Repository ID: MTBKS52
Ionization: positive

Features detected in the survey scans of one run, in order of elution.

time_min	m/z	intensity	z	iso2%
3.71	105.049	1.1e1	-	-
3.72	221.064	2.8e1	-	-
3.73	203.973	2.3e1	-	-
3.73	438.194	1.3e1	-	-
3.74	115.961	1.1e1	-	-
3.75	113.962	6.0e1	-	-
3.75	111.018	2.6e1	-	-
3.77	111.014	2.0e1	-	-
3.79	724.046	2.4e1	-	-
3.80	597.144	6.0e1	-	-
3.80	607.592	5.3e1	-	-
3.80	924.123	2.0e1	-	-
3.81	608.101	6.7e1	-	-
3.81	1163.287	6.2e1	-	-
3.81	609.093	3.3e1	-	-
3.81	581.707	2.6e1	-	-
3.81	1213.209	1.6e1	-	-
3.81	683.068	1.6e1	-	-
3.81	263.134	1.1e1	-	-
3.81	102.015	1.1e1	-	-
3.82	580.567	2.9e1	-	-
3.84	388.248	6.3e1	-	-
3.84	371.225	5.5e1	-	-
3.84	128.953	2.9e1	-	-
3.84	111.980	1.4e1	-	-
3.85	338.545	2.8e1	-	-
3.86	635.061	6.2e1	-	-
3.86	608.606	4.8e1	-	-
3.86	681.058	3.0e1	-	-
3.86	141.955	2.5e1	-	-
3.86	604.130	3.7e1	-	-
3.86	1217.225	3.1e1	-	-
3.86	461.096	2.8e1	-	-
3.87	600.091	3.8e1	-	-
3.87	407.167	3.1e1	-	-
3.88	1198.195	5.1e1	-	-
3.88	302.205	1.1e1	-	-
3.89	1182.207	5.6e1	-	-
3.89	341.137	3.7e1	-	-
3.89	564.655	2.5e1	-	-
3.91	328.038	1.8e1	-	-
3.91	1793.377	1.1e1	-	-
3.91	112.011	1.1e1	-	-
3.92	1175.311	4.8e1	-	-
3.92	1831.438	6.9e1	-	-
3.92	209.151	5.8e1	-	-
3.92	385.117	3.7e1	-	-
3.92	1244.274	3.3e1	-	-
3.92	442.125	1.6e1	-	-
3.93	754.062	2.9e1	-	-
3.93	448.086	1.4e1	-	-
3.94	627.153	3.9e1	-	-
3.94	662.051	2.2e1	-	-
3.95	334.038	1.3e1	-	-
3.97	727.191	6.2e1	-	-
3.97	177.050	1.3e1	-	-
3.99	422.158	4.5e1	-	-
3.99	130.967	3.5e1	-	-
3.99	141.955	3.0e1	-	-
4.00	583.152	1.7e1	-	-
4.00	207.138	1.7e1	-	-
4.01	355.070	2.4e1	-	-
4.02	128.950	4.3e1	-	-
4.02	112.015	1.3e1	-	-
4.03	442.125	5.3e1	-	-
4.03	411.195	3.7e1	-	-
4.03	145.929	1.2e1	-	-
4.04	272.117	4.2e1	-	-
4.05	433.108	4.8e1	-	-
4.05	592.104	4.0e1	-	-
4.05	593.116	2.5e1	-	-
4.06	595.156	7.2e1	-	-
4.06	416.225	3.7e1	-	-
4.07	956.122	6.6e1	-	-
4.07	603.097	2.2e1	-	-
4.07	415.092	1.2e1	-	-
4.08	1295.169	5.3e1	-	-
4.08	581.152	4.5e1	-	-
4.08	1071.098	5.1e1	-	-
4.08	436.008	4.8e1	-	-
4.08	612.154	4.3e1	-	-
4.09	293.059	4.2e1	-	-
4.11	463.209	1.1e1	-	-
4.12	432.097	3.7e1	-	-
4.12	322.174	2.4e1	-	-
4.14	159.099	2.4e1	-	-
4.14	603.101	3.3e1	-	-
4.16	592.105	7.2e1	-	-
4.16	619.063	6.9e1	1	-
4.16	1185.208	5.2e1	1	-
4.16	593.113	4.9e1	-	-
4.16	565.707	4.3e1	-	-
4.17	619.071	5.8e1	1	-
4.17	588.127	5.0e1	-	-
4.17	330.547	3.0e1	-	-
4.17	570.400	2.2e1	-	-
4.17	592.251	2.1e1	-	-
4.17	900.627	1.7e1	-	-
4.18	303.140	6.4e1	-	-
4.18	591.596	3.5e1	-	-
4.18	666.084	2.1e1	-	-
4.19	618.552	1.6e1	-	-
4.19	708.039	1.1e1	-	-
4.19	581.138	2.5e1	-	-
4.21	598.170	3.9e1	-	-
4.22	757.213	6.5e1	-	-
4.22	143.958	1.2e1	-	-
4.24	610.261	6.3e1	-	-
4.24	476.304	3.3e1	-	-
4.25	592.234	2.6e1	-	-
4.25	110.018	1.3e1	-	-
4.27	237.188	6.3e1	-	-
4.28	1189.300	5.9e1	1	-
4.28	633.106	4.1e1	-	-
4.28	619.131	3.9e1	-	-
4.28	646.078	1.3e1	-	-
4.29	1838.343	4.6e1	-	-
4.30	1839.398	2.7e1	1	-
4.30	325.039	2.2e1	-	-
4.30	341.122	1.1e1	-	-
4.30	653.064	3.1e1	-	-
4.31	141.956	2.8e1	-	-
4.32	577.154	6.2e1	-	-
4.34	128.949	4.1e1	-	-
4.34	111.019	3.1e1	-	-
4.34	186.954	2.8e1	-	-
4.34	115.962	1.2e1	-	-
4.34	112.955	1.1e1	-	-
4.35	611.155	5.3e1	-	-
4.35	593.128	3.3e1	-	-
4.36	741.197	5.7e1	-	-
4.36	145.929	1.4e1	-	-
4.36	100.508	1.2e1	-	-
4.37	130.964	4.3e1	-	-
4.38	395.091	6.0e1	-	-
4.38	536.223	4.4e1	-	-
4.39	756.176	7.0e1	-	-
4.39	761.181	6.4e1	-	-
4.39	105.030	4.6e1	-	-
4.39	759.713	4.3e1	-	-
4.40	771.191	3.7e1	-	-
4.41	1381.349	5.1e1	-	-
4.41	1411.353	6.8e1	-	-
4.42	464.114	5.9e1	-	-
4.42	630.218	5.6e1	-	-
4.42	1249.330	4.3e1	-	-
4.42	1305.257	4.2e1	-	-
4.42	801.168	3.1e1	-	-
4.42	623.129	2.6e1	-	-
4.42	340.044	2.3e1	-	-
4.43	819.179	3.5e1	-	-
4.44	664.148	1.4e1	-	-
4.45	518.204	2.2e1	-	-
4.45	114.972	1.4e1	-	-
4.46	580.176	2.7e1	-	-
4.46	581.153	2.1e1	-	-
4.47	111.981	1.2e1	-	-
4.48	155.032	1.8e1	-	-
4.49	736.739	3.1e1	3	-
4.49	112.013	1.6e1	-	-
4.50	496.206	2.7e1	-	-
4.51	111.017	2.9e1	-	-
4.52	374.221	3.0e1	-	-
4.52	772.226	2.1e1	-	-
4.52	130.965	5.3e1	-	-
4.52	186.955	3.4e1	-	-
4.52	115.968	1.3e1	-	-
4.53	579.157	6.9e1	1	-
4.54	332.217	3.8e1	-	-
4.54	715.138	1.9e1	-	-
4.54	158.006	1.4e1	-	-
4.55	532.021	1.7e1	-	-
4.56	435.126	6.6e1	-	-
4.56	141.957	3.4e1	-	-
4.56	455.088	3.3e1	-	-
4.57	145.925	1.7e1	-	-
4.57	496.207	3.5e1	-	-
4.61	461.765	6.4e1	2	-
4.62	114.965	1.5e1	-	-
4.62	379.088	1.1e1	-	-
4.63	356.224	5.4e1	-	-
4.63	163.130	5.1e1	-	-
4.63	110.015	1.6e1	-	-
4.64	621.123	1.9e1	-	-
4.64	607.159	1.3e1	-	-
4.65	670.166	5.5e1	-	-
4.66	137.058	5.1e1	-	-
4.66	544.182	2.4e1	-	-
4.66	193.084	1.3e1	-	-
4.68	609.178	6.8e1	-	-
4.68	596.166	4.7e1	-	-
4.68	597.151	2.1e1	-	-
4.68	165.053	5.6e1	-	-
4.68	289.983	3.6e1	-	-
4.68	545.181	3.2e1	-	-
4.68	433.107	1.8e1	-	-
4.69	141.956	3.5e1	-	-
4.69	313.140	2.7e1	-	-
4.71	445.102	3.0e1	-	-
4.71	169.969	1.2e1	-	-
